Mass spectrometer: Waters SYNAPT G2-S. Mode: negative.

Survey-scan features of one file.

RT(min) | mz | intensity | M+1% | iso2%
0.12 | 208.976 | 4.4e2 | - | -
0.14 | 337.186 | 6.9e2 | 37 | -
0.14 | 468.190 | 6.5e2 | - | -
0.14 | 469.164 | 5.1e2 | - | -
0.14 | 391.254 | 3.7e2 | - | -
0.14 | 495.171 | 2.8e2 | - | -
0.16 | 170.832 | 4.2e2 | - | -
0.16 | 500.104 | 3.5e2 | - | -
0.16 | 489.124 | 3.1e2 | - | -
0.16 | 417.231 | 2.7e2 | - | -
0.17 | 304.915 | 7.0e2 | - | -
0.17 | 299.148 | 6.1e2 | - | -
0.17 | 297.900 | 5.6e2 | - | -
0.17 | 295.907 | 5.1e2 | - | -
0.17 | 584.102 | 4.0e2 | - | -
0.17 | 136.891 | 3.2e2 | - | -
0.17 | 522.160 | 2.8e2 | - | -
0.19 | 410.164 | 8.7e2 | - | -
0.19 | 387.156 | 7.2e2 | - | -
0.19 | 353.860 | 4.3e2 | - | -
0.19 | 199.851 | 4.1e2 | - | -
0.19 | 540.168 | 3.8e2 | - | -
0.19 | 462.150 | 3.5e2 | - | -
0.19 | 232.899 | 2.3e2 | - | -
0.19 | 447.073 | 2.0e2 | - | -
0.21 | 444.088 | 7.7e2 | - | -
0.21 | 410.171 | 6.3e2 | - | -
0.21 | 304.869 | 5.4e2 | - | -
0.21 | 454.117 | 4.3e2 | - | -
0.21 | 444.184 | 4.0e2 | - | -
0.21 | 563.090 | 4.0e2 | - | -
0.21 | 474.190 | 3.7e2 | - | -
0.21 | 218.867 | 3.7e2 | - | -
0.21 | 570.086 | 3.7e2 | - | -
0.21 | 251.821 | 2.1e2 | - | -
0.21 | 265.830 | 1.8e2 | - | -
0.23 | 135.902 | 7.6e2 | - | -
0.23 | 309.855 | 6.4e2 | - | -
0.23 | 416.074 | 5.9e2 | - | -
0.23 | 395.261 | 5.7e2 | - | -
